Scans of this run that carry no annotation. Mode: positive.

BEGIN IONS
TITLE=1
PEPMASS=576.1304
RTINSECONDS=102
105.034 171
174.023 367
192.035 425
210.046 319
218.013 993
219.017 96
228.056 149
236.024 999
237.026 108
254.035 757
255.039 89
272.044 116
309.090 177
327.101 419
328.106 112
345.113 232
353.081 164
371.092 111
397.070 892
398.075 248
415.082 764
416.084 177
END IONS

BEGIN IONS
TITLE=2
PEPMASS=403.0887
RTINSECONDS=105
105.034 156
180.042 45
223.142 42
224.030 999
225.035 83
282.071 48
295.105 132
326.065 41
339.098 61
383.087 38
END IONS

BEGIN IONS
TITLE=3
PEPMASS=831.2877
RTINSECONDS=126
259.076 397
260.079 39
277.087 297
278.092 55
303.064 46
309.083 203
312.072 39
321.079 21
344.130 291
345.131 65
377.115 31
395.128 38
435.123 133
436.127 24
462.171 66
479.197 217
480.201 53
523.185 167
524.182 52
567.177 999
568.181 254
569.179 53
END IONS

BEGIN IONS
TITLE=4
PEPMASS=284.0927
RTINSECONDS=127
91.056 999
92.060 101
97.993 425
116.002 93
123.054 154
124.008 234
130.050 231
142.019 342
151.049 277
152.032 157
160.029 182
185.023 332
188.040 190
192.032 104
203.035 190
206.053 130
218.049 259
221.046 160
242.079 107
259.076 597
270.074 133
277.088 266
END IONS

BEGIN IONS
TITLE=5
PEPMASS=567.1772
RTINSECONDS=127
124.008 35
160.029 30
192.032 49
218.051 29
236.061 44
259.076 999
260.079 224
277.088 962
278.090 142
281.070 63
287.104 137
303.068 176
309.085 125
312.072 51
321.073 39
339.086 39
344.127 108
345.128 36
362.148 33
479.190 44
523.187 47
567.174 177
END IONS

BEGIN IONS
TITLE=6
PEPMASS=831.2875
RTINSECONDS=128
209.116 58
211.130 75
259.077 382
260.083 53
277.086 496
278.088 90
287.104 179
309.081 448
310.088 78
344.130 325
345.130 131
377.122 82
462.171 125
479.199 174
480.196 109
505.185 62
523.190 200
567.177 999
568.179 326
569.180 53
595.182 58
644.016 173
END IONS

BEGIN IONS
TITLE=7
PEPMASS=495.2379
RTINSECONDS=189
175.070 29
203.071 56
321.169 35
437.237 353
438.245 64
495.240 999
END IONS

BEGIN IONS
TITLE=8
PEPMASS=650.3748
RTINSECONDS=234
99.082 61
125.095 35
144.105 42
171.100 41
195.139 50
277.218 37
333.067 105
337.102 79
338.110 44
456.335 43
474.344 999
475.350 318
476.346 34
650.371 481
END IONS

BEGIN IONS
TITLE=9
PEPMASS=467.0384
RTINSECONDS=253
125.937 47
133.103 28
199.025 23
271.168 32
289.182 64
295.083 23
319.240 33
337.251 31
357.068 35
387.081 999
388.083 331
405.091 430
406.094 99
412.291 32
413.291 24
467.039 271
END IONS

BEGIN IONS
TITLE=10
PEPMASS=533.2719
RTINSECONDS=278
163.003 44
199.024 146
217.032 107
322.273 63
340.292 40
341.181 39
357.240 999
358.243 278
359.187 211
359.257 166
360.186 31
360.258 60
375.249 33
399.250 37
533.271 728
END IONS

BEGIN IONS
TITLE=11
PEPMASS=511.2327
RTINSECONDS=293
221.002 51
255.212 72
333.205 60
335.220 152
337.231 89
353.211 55
493.214 62
511.226 999
END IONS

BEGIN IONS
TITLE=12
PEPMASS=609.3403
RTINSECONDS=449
607.244 34
607.324 712
609.339 999
END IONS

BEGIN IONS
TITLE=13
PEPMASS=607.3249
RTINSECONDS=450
605.308 36
607.325 999
END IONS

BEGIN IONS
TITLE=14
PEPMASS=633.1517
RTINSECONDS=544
223.066 30
633.150 999
END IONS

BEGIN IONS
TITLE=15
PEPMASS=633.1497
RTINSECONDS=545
223.064 7
224.068 9
225.062 13
266.997 10
268.997 8
282.052 9
283.052 8
285.010 15
286.012 13
299.063 16
300.063 16
301.058 9
355.069 36
356.073 25
357.067 36
358.067 19
361.024 10
372.095 8
373.099 17
374.094 7
375.075 7
633.150 999
END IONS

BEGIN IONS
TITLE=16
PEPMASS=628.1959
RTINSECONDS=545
149.044 110
207.034 91
223.065 354
224.063 88
225.048 146
266.999 153
267.998 60
281.052 134
282.049 77
285.010 232
286.010 120
299.062 329
300.062 87
341.018 130
342.019 59
355.071 999
356.070 320
357.066 177
359.029 190
360.029 69
371.101 131
429.089 60
END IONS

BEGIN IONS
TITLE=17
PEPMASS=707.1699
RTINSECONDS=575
147.068 7
223.063 24
224.064 23
225.060 15
266.998 10
268.998 8
281.048 8
299.062 18
300.070 11
301.063 16
341.021 7
342.017 7
355.071 41
356.070 18
357.070 38
358.073 10
359.030 13
361.028 11
373.102 7
429.090 7
431.082 7
707.169 999
END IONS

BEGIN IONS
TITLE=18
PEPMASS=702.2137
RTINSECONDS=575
73.048 82
149.045 92
223.065 432
224.066 97
225.047 171
267.000 150
281.050 160
282.053 83
285.011 231
286.007 77
297.081 143
299.063 397
341.019 322
342.017 75
355.072 999
356.072 340
357.066 161
359.031 349
371.099 265
429.089 230
430.090 161
445.124 81
END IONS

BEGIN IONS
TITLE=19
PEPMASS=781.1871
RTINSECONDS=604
73.048 41
223.065 129
225.043 55
281.052 81
282.051 50
285.010 51
286.012 39
299.063 110
300.062 48
301.062 72
341.020 49
355.072 173
356.071 132
357.067 113
358.069 78
359.026 40
361.026 56
371.102 47
372.105 36
373.096 66
431.088 51
781.186 999
END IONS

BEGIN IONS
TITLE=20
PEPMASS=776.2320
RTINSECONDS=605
149.046 128
223.064 364
225.047 74
267.000 77
281.052 176
285.010 196
297.083 86
299.064 405
300.060 101
341.019 210
342.018 79
355.071 999
356.072 304
357.072 222
359.030 294
360.029 156
371.102 336
372.103 141
373.095 108
415.041 103
429.091 262
445.121 79
END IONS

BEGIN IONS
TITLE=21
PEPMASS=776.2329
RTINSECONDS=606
167.059 68
223.063 324
224.066 87
267.001 150
281.052 227
285.008 240
297.080 80
299.062 307
300.064 114
341.016 216
355.069 999
356.069 382
357.068 251
359.029 335
360.029 129
371.100 427
372.104 87
373.099 152
429.089 362
430.088 73
431.095 73
445.118 138
END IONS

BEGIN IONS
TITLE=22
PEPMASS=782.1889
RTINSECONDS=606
223.064 167
284.819 83
299.064 136
300.062 83
355.068 77
356.077 113
361.028 92
373.099 70
782.189 999
END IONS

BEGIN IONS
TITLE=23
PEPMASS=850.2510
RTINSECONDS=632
149.045 57
223.065 232
225.045 65
266.999 76
281.053 171
285.010 165
297.083 103
299.063 264
300.063 65
341.019 181
355.070 999
356.071 366
357.069 160
359.029 280
360.028 84
371.101 367
372.102 91
373.097 85
429.087 235
430.090 99
431.089 53
445.119 124
END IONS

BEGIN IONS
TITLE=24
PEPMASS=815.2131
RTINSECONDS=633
73.050 87
147.066 186
149.045 103
221.084 223
225.045 102
239.097 368
240.097 143
266.999 108
281.052 366
282.053 143
285.010 110
299.063 550
300.063 227
341.016 152
355.071 999
356.074 260
357.066 99
359.027 288
400.984 124
415.039 138
416.034 82
419.004 77
END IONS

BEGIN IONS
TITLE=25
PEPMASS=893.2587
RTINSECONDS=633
149.045 86
221.084 77
223.065 130
225.045 73
239.095 100
281.051 178
285.011 100
297.084 64
299.064 222
341.019 124
342.020 82
355.069 999
356.071 303
357.069 180
359.029 255
360.030 64
371.101 203
372.099 75
429.090 227
430.089 61
445.120 70
503.109 57
END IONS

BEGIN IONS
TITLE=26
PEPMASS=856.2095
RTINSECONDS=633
223.063 324
281.052 195
285.011 218
287.010 162
299.064 260
301.061 322
343.016 139
355.071 761
356.071 725
357.070 999
358.071 282
359.027 197
359.068 156
360.031 272
361.025 182
371.102 216
372.108 152
373.101 364
374.098 151
430.091 225
431.086 251
856.207 494
END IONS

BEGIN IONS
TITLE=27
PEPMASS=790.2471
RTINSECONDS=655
149.044 83
223.062 154
225.044 120
237.080 698
238.081 112
239.074 93
281.054 243
285.013 250
297.082 114
299.063 218
300.066 120
341.020 229
355.070 999
356.070 196
357.067 224
359.030 305
360.030 79
371.104 298
372.098 179
415.034 104
429.089 195
430.089 81
END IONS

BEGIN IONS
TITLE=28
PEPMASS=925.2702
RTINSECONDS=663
149.046 53
223.064 175
225.045 62
267.001 67
281.052 151
285.010 128
297.083 101
299.063 210
300.064 86
341.019 150
355.070 999
356.072 333
357.069 198
359.029 273
360.029 93
371.102 390
372.103 142
373.095 89
429.089 329
430.089 118
431.088 71
445.120 98
END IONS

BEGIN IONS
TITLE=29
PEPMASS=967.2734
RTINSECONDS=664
149.043 133
221.085 125
223.068 172
225.046 123
239.095 108
281.052 136
285.013 137
297.082 129
299.063 179
341.017 199
342.017 115
355.071 999
356.072 357
357.067 194
359.028 341
360.032 109
371.102 230
373.083 94
429.088 583
430.090 212
431.089 195
445.123 107
END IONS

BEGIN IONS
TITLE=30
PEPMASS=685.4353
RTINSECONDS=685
196.867 19
683.437 18
685.434 999
END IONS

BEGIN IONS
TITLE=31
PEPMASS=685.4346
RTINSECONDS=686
80.950 5
553.338 7
685.435 999
END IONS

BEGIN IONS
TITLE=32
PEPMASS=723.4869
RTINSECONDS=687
439.206 26
495.267 102
496.274 31
551.329 113
552.330 42
607.392 113
608.395 69
663.451 53
664.457 41
685.434 999
686.438 302
687.441 32
END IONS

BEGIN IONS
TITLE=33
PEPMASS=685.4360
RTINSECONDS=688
497.274 5
553.339 5
685.435 999
END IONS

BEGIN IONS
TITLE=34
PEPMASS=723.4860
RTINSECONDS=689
439.197 24
495.267 83
496.269 36
551.326 115
552.332 45
607.392 116
608.391 44
663.449 54
664.455 27
685.435 999
686.441 322
687.441 50
END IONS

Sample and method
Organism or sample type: Homo sapiens
Acquired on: maXis
Material: urine
Treatment: after probiotic supplement
Clinical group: pregnant
Method: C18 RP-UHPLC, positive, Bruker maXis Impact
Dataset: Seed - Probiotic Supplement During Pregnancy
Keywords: vaginal swabs, rectal swabs, urine, probiotic, pregnant
